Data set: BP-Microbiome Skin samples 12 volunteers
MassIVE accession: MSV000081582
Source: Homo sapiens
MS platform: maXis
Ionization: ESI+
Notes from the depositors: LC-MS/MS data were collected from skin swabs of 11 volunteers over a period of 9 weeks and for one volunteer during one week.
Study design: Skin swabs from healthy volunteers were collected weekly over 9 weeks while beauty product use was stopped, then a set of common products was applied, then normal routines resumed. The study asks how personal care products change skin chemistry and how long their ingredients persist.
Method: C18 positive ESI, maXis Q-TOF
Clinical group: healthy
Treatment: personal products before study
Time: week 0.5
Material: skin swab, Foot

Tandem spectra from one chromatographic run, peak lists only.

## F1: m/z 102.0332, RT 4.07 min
79.016/46
83.750/57
88.021/13
99.531/100

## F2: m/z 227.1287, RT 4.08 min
90.975/29
99.044/53
108.046/51
121.099/48
129.089/50
149.053/83
149.099/43
176.866/5
191.142/51
195.145/62
209.150/51
211.098/100
211.131/43

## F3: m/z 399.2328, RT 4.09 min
98.102/10
149.101/12
162.105/12
165.090/12
168.148/11
174.101/10
181.087/13
217.129/14
223.089/14
228.100/17
239.101/17
255.114/12
278.190/17
279.159/14
282.881/17
287.126/12
293.103/18
299.154/15
307.955/17
324.050/12
331.685/12
359.949/13
363.188/12
388.737/14
397.178/12
397.226/13
397.269/10
399.235/100

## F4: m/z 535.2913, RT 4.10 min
85.029/68
89.059/100
111.046/56
125.038/58
155.065/72
179.112/40
182.102/52
209.159/59
210.127/56
226.068/47
233.068/43
233.916/45
266.144/43
266.998/37
309.202/47
337.105/45
347.132/41
354.905/48
399.225/50
436.197/39
443.237/50
462.335/62
477.165/46
487.350/38
503.741/42
515.305/51
516.321/66
518.912/47

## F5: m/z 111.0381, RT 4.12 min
88.022/87
91.026/60
93.054/38
97.028/69
98.034/100
99.014/84

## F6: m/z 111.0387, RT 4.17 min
74.975/98
87.007/100
96.013/53
99.008/78
108.019/77

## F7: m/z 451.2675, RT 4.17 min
93.033/75
128.077/61
131.089/87
132.070/73
142.088/70
151.074/61
156.102/68
179.065/56
181.044/61
189.114/69
205.080/64
223.087/53
237.006/64
243.161/52
244.169/56
250.101/49
323.243/49
335.179/66
345.065/77
375.206/87
377.187/55
399.186/65
415.227/65
431.238/57
433.114/62
433.213/58
433.263/61
451.269/100

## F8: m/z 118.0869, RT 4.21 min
80.960/14
118.089/100

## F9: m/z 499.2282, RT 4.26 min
112.144/9
137.069/10
155.110/10
168.038/11
168.946/9
181.081/13
191.106/12
199.100/10
212.129/9
223.098/10
223.131/10
224.166/12
232.965/12
233.108/11
243.018/12
249.145/9
259.073/12
261.107/100
262.116/27
263.127/12
267.160/10
278.223/11
302.105/11
383.168/11
455.225/9
456.273/10
465.290/10
483.243/11

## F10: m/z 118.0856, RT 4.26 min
118.085/100
118.185/6

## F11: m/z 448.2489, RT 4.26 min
95.086/64
133.090/74
149.026/87
149.091/57
157.100/63
165.087/62
165.121/76
183.099/70
195.104/74
209.117/79
224.109/70
227.131/68
235.106/64
237.141/70
261.107/74
263.169/80
269.127/83
277.196/55
308.891/59
313.094/88
344.080/64
349.150/62
354.030/68
391.234/100
404.030/83
409.917/88
410.134/93
412.319/63

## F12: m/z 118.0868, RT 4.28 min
101.140/20
118.086/100

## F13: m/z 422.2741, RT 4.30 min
80.020/7
97.102/7
125.096/14
136.151/7
149.096/6
171.103/15
171.142/9
189.117/11
217.142/21
218.138/9
225.188/7
227.121/12
228.130/6
245.139/50
246.146/6
309.209/7
317.981/8
361.176/7
369.227/15
369.280/8
385.081/6
387.240/100
387.316/8
388.238/38
389.248/11
405.247/9
414.214/7
422.270/8

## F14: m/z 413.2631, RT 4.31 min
118.086/75
125.064/96
129.143/48
135.079/100
149.094/62
195.081/70
207.072/90
226.152/59
237.104/55
244.144/49
259.118/70
263.179/52
271.978/70
278.886/70
280.945/51
283.145/82
290.115/64
301.142/70
304.164/79
312.075/85
315.275/56
349.239/70
379.240/70
384.714/70
385.163/70
395.259/70
397.257/51
411.211/63

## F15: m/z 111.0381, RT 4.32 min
74.973/42
79.018/27
87.005/76
88.023/65
91.030/38
95.950/21
96.007/42
97.031/76
99.013/100
99.075/17
102.022/46
109.033/45
111.037/14

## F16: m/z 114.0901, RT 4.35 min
114.064/7
114.089/100
114.108/28
114.212/11
114.531/18

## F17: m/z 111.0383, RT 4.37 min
74.982/84
97.030/100
99.008/88

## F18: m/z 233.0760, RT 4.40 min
147.115/31
173.098/43
183.037/30
189.108/18
199.903/49
217.139/100
233.078/74

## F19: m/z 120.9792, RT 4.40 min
84.959/94
88.017/93
88.034/19
97.034/100
100.892/47
120.981/68

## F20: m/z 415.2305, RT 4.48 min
99.048/46
107.090/45
115.075/50
121.103/49
123.049/41
125.093/47
133.100/62
158.103/45
173.053/46
173.999/38
179.104/38
200.933/44
219.099/50
227.128/54
228.139/48
229.134/38
234.123/34
273.113/42
299.244/55
333.200/37
335.191/38
376.238/35
379.279/54
392.848/44
397.229/42
399.241/35
413.276/35
415.227/100

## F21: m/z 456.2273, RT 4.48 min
104.078/43
127.071/34
148.122/39
167.106/42
183.101/41
205.134/28
209.111/36
227.131/27
231.136/35
258.111/30
266.057/45
267.115/29
267.154/39
283.085/39
285.186/39
311.138/42
325.039/34
331.179/37
333.208/48
404.245/44
413.272/30
419.275/36
436.243/29
437.202/27
437.256/52
438.305/50
454.296/32
456.223/100

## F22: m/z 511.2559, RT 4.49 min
82.076/58
127.071/51
135.088/41
165.090/69
189.166/57
191.109/46
223.095/63
226.963/49
241.085/45
263.082/43
287.986/50
295.189/56
306.822/43
312.848/45
323.187/69
340.244/42
353.181/43
387.139/46
393.210/50
430.210/45
456.243/100
461.289/54
476.163/42
478.208/43
494.305/43
495.180/43
507.501/48
511.253/93

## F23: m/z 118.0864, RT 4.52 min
102.062/17
118.086/100

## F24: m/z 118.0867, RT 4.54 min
99.046/5
118.085/100

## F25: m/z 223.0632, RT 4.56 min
108.054/12
128.875/48
135.035/58
149.019/55
149.089/43
163.002/49
194.066/76
195.120/74
207.029/53
209.007/64
223.066/100

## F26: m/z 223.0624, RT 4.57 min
138.051/36
176.988/50
179.001/45
189.122/51
196.977/40
223.066/100

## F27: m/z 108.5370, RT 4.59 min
88.026/12
96.011/14
97.515/39
98.513/100
99.531/44

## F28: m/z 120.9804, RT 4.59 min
79.020/92
84.955/100
97.024/68
102.968/58
120.977/59

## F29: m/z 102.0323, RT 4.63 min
88.021/100
91.030/58
97.026/42

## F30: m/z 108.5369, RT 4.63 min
98.514/100

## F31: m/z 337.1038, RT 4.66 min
109.069/64
123.133/100
188.076/54
197.047/50
211.067/46
213.042/52
244.194/47
268.863/75
273.156/66
299.124/46
319.291/71
320.116/59
335.170/56
335.210/52
335.265/61

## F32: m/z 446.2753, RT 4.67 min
125.098/61
133.064/64
189.103/55
203.120/39
209.157/50
223.131/70
227.118/72
251.111/72
263.134/63
279.111/70
281.149/92
289.114/74
290.210/45
297.061/41
299.168/38
341.202/63
346.658/50
347.051/49
395.231/45
404.865/57
411.246/34
413.244/45
424.694/100
429.192/87
429.262/91
430.907/57
444.218/89
444.314/82

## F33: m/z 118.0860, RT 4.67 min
100.075/21
118.085/100

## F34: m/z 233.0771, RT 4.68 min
80.949/75
82.062/100
107.087/80
161.061/75
179.136/51
215.121/64
217.167/97

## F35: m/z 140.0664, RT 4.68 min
85.964/20
97.060/11
102.972/40
120.984/34
122.983/35
140.066/100

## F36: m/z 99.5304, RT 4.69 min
97.028/45
99.533/100

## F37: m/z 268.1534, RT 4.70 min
81.069/40
121.071/61
137.095/38
149.101/79
177.057/61
215.185/35
249.224/39
251.198/52
266.251/51
268.150/100

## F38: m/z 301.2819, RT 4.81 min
183.174/22
220.127/19
221.182/10
229.950/20
240.231/100
241.045/5
241.147/12
241.237/22
242.241/16
242.801/12
242.826/13
249.064/16
249.215/16
267.193/14
275.062/11
280.772/18
285.297/13
301.285/51

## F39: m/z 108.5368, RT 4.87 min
84.965/10
89.954/98
90.947/77
96.005/100
99.129/42

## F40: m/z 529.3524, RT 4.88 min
89.057/21
107.089/25
133.086/18
139.076/27
153.092/23
181.084/26
186.922/19
191.984/23
195.109/25
198.221/30
219.129/20
243.167/28
285.042/20
301.142/20
378.946/22
401.047/29
436.996/19
441.311/20
448.658/25
451.302/27
460.231/20
495.323/32
507.483/25
510.300/26
512.129/25
517.506/20
527.311/20
529.350/100

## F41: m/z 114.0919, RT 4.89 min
96.081/18
114.091/100

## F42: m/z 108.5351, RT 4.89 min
97.583/17
97.646/32
97.686/31
98.509/100

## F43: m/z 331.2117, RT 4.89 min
89.057/32
90.975/21
95.049/22
134.996/24
137.057/10
145.128/27
149.059/100
153.126/31
158.974/31
168.113/29
170.960/28
189.114/36
231.188/26
234.147/26
236.175/19
236.893/13
251.880/32
277.200/9
278.213/18
279.202/31
288.966/28
293.205/26
296.212/19
297.188/24
297.212/28
298.214/17
300.122/28
303.143/18

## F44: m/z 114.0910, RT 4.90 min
96.081/34
114.091/100

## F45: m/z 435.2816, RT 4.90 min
109.102/19
121.043/27
123.036/11
125.102/29
131.085/13
139.049/28
139.080/17
140.076/15
141.118/13
175.152/21
189.089/17
211.790/18
261.225/17
276.102/15
282.948/19
290.882/16
291.183/11
309.080/12
313.193/19
390.959/24
391.305/11
398.070/24
399.301/12
417.263/12
419.300/12
431.097/13
433.266/34
435.285/100

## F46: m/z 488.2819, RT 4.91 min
107.087/39
127.071/34
127.109/33
137.104/46
141.094/33
163.111/42
165.057/36
171.097/32
181.122/36
183.123/49
187.031/30
214.917/43
227.125/58
228.139/33
243.024/41
245.138/45
281.152/34
281.179/37
291.048/31
293.219/47
312.715/42
324.961/33
327.211/37
327.247/34
334.861/40
343.844/39
389.259/52
453.254/100

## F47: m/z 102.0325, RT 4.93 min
79.016/51
88.022/82
97.027/100

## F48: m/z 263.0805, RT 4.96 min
90.954/18
135.077/24
135.093/9
147.040/6
190.069/16
195.120/20
196.135/14
201.077/18
206.095/14
208.069/14
219.087/24
234.071/18
235.073/16
247.138/11
263.083/100

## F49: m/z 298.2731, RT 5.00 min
81.069/54
169.114/61
221.181/42
237.089/100
246.189/24
248.149/37
250.249/50
262.251/38
263.230/32
271.165/15
276.273/43
278.007/41
279.228/50
280.258/58
281.265/44
281.308/48
283.179/31
283.202/51
289.107/59
291.869/31

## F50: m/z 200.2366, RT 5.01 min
87.083/34
111.121/45
131.946/39
141.092/25
183.109/25
200.233/100

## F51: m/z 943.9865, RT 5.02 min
163.073/25
164.044/22
177.064/25
267.736/23
268.051/19
327.222/23
333.099/22
354.913/25
357.145/19
427.168/21
459.123/21
516.334/18
518.030/28
614.296/25
638.561/22
665.407/18
731.276/25
734.365/18
793.335/23
830.137/19
839.350/19
877.504/18
879.654/20
891.456/20
919.565/24
924.957/18
942.451/19
943.988/100
